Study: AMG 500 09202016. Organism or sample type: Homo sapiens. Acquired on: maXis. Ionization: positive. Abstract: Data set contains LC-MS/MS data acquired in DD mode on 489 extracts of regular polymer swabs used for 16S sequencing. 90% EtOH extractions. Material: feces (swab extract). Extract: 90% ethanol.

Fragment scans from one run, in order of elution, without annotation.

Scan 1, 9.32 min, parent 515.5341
89.0263 11
99.0038 1
115.0481 8
133.0640 1
140.8260 1
143.0496 100
144.0518 6
161.0627 11
177.0026 1
179.0785 3
329.2923 12
331.2928 1
469.4253 1
512.5638 2
512.6184 1

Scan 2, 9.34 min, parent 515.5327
81.0879 1
85.1216 3
89.0266 6
91.0233 1
105.0256 2
109.1224 2
115.0478 12
133.0647 2
143.0501 100
144.0516 4
145.0506 3
161.0634 12
177.0045 6
179.0745 3
204.2228 1
329.2906 10
330.2959 2
333.3949 1
419.4112 1
477.3344 1
497.5780 1
513.6144 2

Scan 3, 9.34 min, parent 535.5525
81.0889 23
93.0878 14
95.1082 62
109.1275 20
115.0809 13
119.1142 53
122.1368 10
123.1450 12
133.1319 34
137.1640 24
143.1181 15
145.1359 24
147.1508 17
157.1340 37
159.1512 20
161.1682 10
167.1233 15
171.1559 20
175.1896 10
177.2068 25
184.1677 13
185.1764 20
189.2046 12
194.1519 12
197.1770 14
198.1832 11
203.2285 15
209.1788 13
221.1888 11
223.1987 12
269.2926 20
282.3445 100
283.3497 13
299.3727 22
443.4723 17
535.5537 15

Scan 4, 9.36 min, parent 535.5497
81.0888 32
93.0926 18
95.1068 67
97.1220 17
105.0945 32
109.1278 24
119.1128 52
121.1289 46
123.1441 26
131.1170 25
133.1303 34
137.1629 26
142.1095 33
143.1200 41
145.1351 53
147.1494 52
149.1651 19
157.1342 22
159.1510 36
173.1694 27
181.1424 19
183.1566 19
187.1926 27
195.1662 23
197.1753 29
203.2290 46
205.1481 20
209.1853 38
211.1961 32
223.1983 37
227.2310 18
267.2713 22
269.2923 26
282.3422 100
283.3479 18
535.5476 55

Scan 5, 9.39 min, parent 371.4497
81.0901 45
95.1058 21
109.1236 26
111.1420 42
121.1302 16
123.1442 55
135.1498 68
137.1643 30
143.1163 27
149.1640 63
151.1800 18
159.1539 12
163.1897 19
165.1948 27
179.2220 18
180.2196 11
205.2430 23
207.2507 16
233.2697 5
247.2659 12
275.3383 25
301.3539 9
371.4464 100

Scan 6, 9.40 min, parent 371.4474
81.0875 51
83.1034 14
85.1182 10
93.0938 7
95.1065 28
97.1219 21
107.1072 7
108.1125 9
109.1274 23
111.1423 18
112.1462 7
121.1137 14
123.1464 30
125.1604 38
135.1446 6
137.1664 10
149.1657 23
150.1639 14
163.1782 20
164.1864 8
165.2018 10
175.1882 16
177.1979 7
179.2184 16
191.2230 23
203.2314 13
207.2661 14
217.2434 9
219.2570 18
220.2659 10
221.2789 9
233.2765 10
249.3094 9
261.3068 14
262.3275 7
371.4498 100

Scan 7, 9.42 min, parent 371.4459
81.0869 21
93.0894 16
95.1070 16
96.1105 10
105.0913 12
109.1232 26
110.1273 13
121.1289 41
123.1407 30
135.1433 49
137.1575 12
147.1472 12
149.1625 35
150.1679 10
151.1847 21
152.1837 6
163.1580 12
165.1998 16
175.1823 9
177.1997 11
179.2198 42
191.2210 8
192.2250 11
193.2322 9
205.2419 12
208.2661 15
215.2229 7
220.2549 12
222.2671 9
231.2572 9
247.2943 10
275.3330 10
276.3401 9
301.3487 11
302.3485 12
371.4461 100

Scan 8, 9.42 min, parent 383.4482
95.1036 12
107.1077 11
119.1118 9
135.1456 27
145.1027 18
147.1440 22
149.1625 19
162.1682 13
177.1996 11
201.1813 10
215.2175 8
235.2942 11
383.4536 100

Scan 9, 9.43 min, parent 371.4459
81.0398 7
83.1015 8
93.0911 7
95.1050 16
96.1114 11
97.1218 32
109.1242 56
111.1413 10
121.1265 31
123.1418 13
125.1584 24
135.1445 26
137.1616 42
149.1618 49
151.1779 7
161.1699 12
162.1633 10
163.1839 14
164.1860 13
165.1986 61
191.2202 15
194.2427 10
203.1904 8
203.2189 8
205.2381 8
219.2522 13
231.2634 18
259.2422 4
261.3134 9
275.3304 21
301.3532 9
371.4446 100

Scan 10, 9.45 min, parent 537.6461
81.0894 1
85.1168 3
91.0575 2
103.0797 2
105.0945 1
107.1068 2
119.1118 4
123.1422 1
137.1701 1
142.0517 2
145.1123 1
147.1427 1
149.1632 1
160.1519 2
177.1990 3
211.1360 1
228.2388 2
254.2994 3
269.2738 1
271.3263 5
279.2808 1
282.3371 100
283.3383 12
284.3094 1
284.3423 3
299.3665 52
300.3683 14
301.3578 2
302.1798 1
307.3049 1
313.1679 1
443.4498 1
519.6246 2
535.5390 2
535.6017 2
537.6407 56

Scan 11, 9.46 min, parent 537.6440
95.1025 4
105.0928 2
118.1509 2
119.1077 2
123.1410 3
125.1468 2
131.1129 2
133.1290 2
146.1381 2
147.1411 2
177.2036 2
209.8093 2
219.2518 2
223.1909 2
241.2415 2
254.2863 2
255.3098 2
261.2163 2
269.2804 2
271.3233 3
281.3508 41
282.3373 100
283.2572 2
283.2822 2
283.3378 20
284.3357 2
299.3636 49
300.3225 1
300.3708 13
310.3626 1
328.4081 3
333.3244 2
343.3606 2
520.6334 3
534.5354 2
537.6469 56

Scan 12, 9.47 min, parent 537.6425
93.0882 2
105.0920 1
119.1073 2
123.1457 2
128.0863 1
143.1115 1
148.1511 1
159.1574 1
162.1756 1
171.1530 1
175.1876 2
177.1961 1
214.2167 1
241.2399 1
242.2557 1
254.3015 2
269.2756 2
281.3512 30
282.3351 100
283.3382 11
284.3422 4
299.3658 49
300.3697 7
305.2839 1
310.3689 1
327.3976 1
519.6249 4
537.6424 38

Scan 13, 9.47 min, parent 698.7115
76.0561 6
85.1181 4
91.0771 4
121.1257 9
135.1429 5
139.1754 4
145.0916 4
145.1322 4
149.1642 6
161.1636 9
163.1452 4
163.1821 13
165.1674 4
173.1818 4
175.1834 5
177.1617 7
199.1872 4
203.2207 6
215.2204 8
221.2397 4
226.1924 8
229.2456 3
283.3271 11
292.3607 7
300.3316 4
309.2885 3
311.3589 11
323.3414 9
324.3408 5
341.3533 24
342.3527 6
377.3982 4
416.3949 100
417.3994 31
659.7792 4
677.8070 5

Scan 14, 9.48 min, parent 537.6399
95.1021 3
105.0900 2
109.1258 1
135.1409 1
143.1091 2
145.1319 2
159.1434 1
169.1351 2
173.1667 1
185.1671 2
190.2100 2
195.2250 2
223.1931 2
238.2950 2
245.2729 2
248.2849 2
253.3130 2
254.2973 3
256.3124 1
277.2541 1
281.2917 1
281.3490 33
282.3344 100
282.8004 2
283.3362 18
299.3633 51
300.3656 7
327.4050 3
379.4030 2
409.3232 2
417.3186 1
517.5987 2
520.6287 3
534.5318 2
535.5621 3
537.6435 55

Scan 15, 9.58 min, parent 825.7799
202.1350 1
234.8907 1
255.2688 1
283.2794 1
283.3093 3
284.2819 1
284.3129 2
311.3491 1
312.3487 1
415.4284 1
797.0123 1
821.8291 1
822.8287 1
823.7459 1
825.7798 100

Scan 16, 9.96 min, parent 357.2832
81.0689 11
83.0848 12
95.0880 8
117.0694 10
131.0907 12
135.1211 18
153.1013 18
163.1104 10
164.1581 16
166.8690 10
169.1209 12
187.1580 15
193.1954 10
194.1311 9
195.1434 19
211.1545 21
215.1449 11
215.1833 11
217.1875 13
221.1543 19
235.1742 9
247.1708 16
257.2281 14
275.1972 11
283.1732 5
289.2213 7
321.2547 11
357.2809 100

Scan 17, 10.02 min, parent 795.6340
87.0442 1
132.1007 1
229.1625 1
264.2770 1
269.2478 2
270.2566 1
283.2632 3
297.2719 1
298.2775 1
311.2941 1
406.3578 1
483.2884 1
510.8804 1
513.3835 1
525.3858 1
541.4066 1
541.5212 1
701.2582 1
723.9293 1
753.9039 1
760.0121 1
791.6829 1
792.5405 1
793.0866 1
793.4944 1
793.6530 4
795.6330 100

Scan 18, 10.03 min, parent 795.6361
151.1468 1
211.0955 1
269.2698 1
270.2556 2
283.2627 2
297.2805 1
298.2844 1
299.2821 1
300.1399 1
311.2958 2
312.2984 1
313.2968 1
355.3219 1
358.3177 1
511.3661 1
791.2756 1
792.5682 1
792.6251 1
792.6886 1
793.3498 1
793.5008 1
793.5481 1
793.6562 6
795.6322 100

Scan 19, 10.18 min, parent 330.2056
83.0584 12
124.0879 100
148.0879 38
165.1154 32
166.0970 13
189.1142 19
202.8926 9
207.1238 70
208.1300 28
230.1432 21
231.1229 6
232.7808 3
259.1214 9
308.8965 18
309.8974 12
312.8661 10

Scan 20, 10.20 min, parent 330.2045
83.0588 17
121.0408 6
124.0903 66
134.0955 4
148.0892 26
165.1117 76
166.0972 11
174.0668 8
189.1201 25
191.1024 6
196.8604 6
200.0583 6
207.1264 100
208.1180 15
220.8927 9
227.0882 5
230.0685 2
230.1403 26
237.0040 4
245.8611 5
252.1398 3
287.1460 7
296.8435 6
308.8906 6
313.1649 5
326.9067 4

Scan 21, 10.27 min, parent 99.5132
74.9365 3
87.0024 8
88.0047 50
97.0112 100
97.9317 9
98.0072 20

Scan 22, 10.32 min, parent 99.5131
77.9962 2
78.9954 4
87.0044 59
88.0035 23
88.0235 3
90.9493 8
96.0107 100
97.0091 77
97.8935 1
98.0069 14

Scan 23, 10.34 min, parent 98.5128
86.0096 13
87.0049 100
95.0126 11
95.0338 39
95.9870 10
96.0102 91
96.0515 4
97.0093 15

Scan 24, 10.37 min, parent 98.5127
87.0054 100
88.9509 21
96.0090 51

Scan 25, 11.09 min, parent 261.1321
132.9733 8
189.0878 9
193.9190 11
205.9484 11
210.8645 9
214.9292 7
222.9709 11
231.0872 9
236.9145 14
237.1352 11
237.9140 9
237.9482 10
242.8745 11
254.8906 12
259.1155 10
261.1316 100

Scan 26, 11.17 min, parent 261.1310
111.8933 14
149.9841 18
164.9811 15
185.0844 25
195.9688 18
214.8939 17
220.0276 12
226.8706 10
237.9540 11
239.9202 27
242.8716 13
255.9205 12
257.8582 10
258.3180 12
259.1210 16
261.1325 100

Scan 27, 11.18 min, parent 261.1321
166.9895 7
169.9299 15
186.9379 12
186.9597 13
219.0240 13
224.8729 7
225.8809 11
232.2565 6
232.8700 6
233.0712 11
246.8856 14
254.9571 14
254.9980 9
259.1145 9
261.1303 100

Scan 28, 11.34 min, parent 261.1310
97.0663 10
131.9683 13
175.9797 10
183.9940 4
212.0163 14
240.2293 14
241.0232 4
249.9108 11
257.9864 15
259.1151 22
261.1348 100

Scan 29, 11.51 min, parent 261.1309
116.9068 5
170.0029 11
176.0620 7
191.8769 9
219.1403 13
236.8687 11
246.9881 9
261.1287 100

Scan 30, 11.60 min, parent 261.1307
95.0847 10
106.0471 7
135.0935 8
149.1352 7
195.0278 8
224.1716 6
259.1022 19
261.1316 100

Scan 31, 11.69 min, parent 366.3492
87.0432 5
91.0535 5
145.1022 3
164.9799 4
203.1384 6
236.1341 4
272.1353 4
282.3185 5
291.1887 4
296.3356 44
297.3154 2
297.3405 7
338.3408 5
364.3380 10
366.3485 100

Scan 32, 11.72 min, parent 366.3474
79.0554 8
83.0829 10
87.0469 11
101.0573 8
116.0750 10
121.0986 6
151.1475 6
162.8874 3
205.1947 7
282.3221 16
296.3339 48
297.3473 8
307.3113 3
338.3498 8
364.3336 13
366.3499 100

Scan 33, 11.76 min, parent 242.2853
167.1446 11
187.1089 12
242.2824 100

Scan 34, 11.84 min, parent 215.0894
99.0809 12
215.0888 100

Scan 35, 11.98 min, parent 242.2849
85.0996 12
186.1027 5
193.1130 9
242.2877 100

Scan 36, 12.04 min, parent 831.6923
149.1357 1
184.0689 1
283.2645 94
284.2660 22
285.2703 4
311.2950 100
312.2984 17
313.2709 1
313.3062 2
420.2221 2

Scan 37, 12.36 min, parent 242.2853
85.1005 12
242.2851 100

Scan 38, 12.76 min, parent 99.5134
74.9387 16
87.0041 52
96.0112 62
97.0110 100
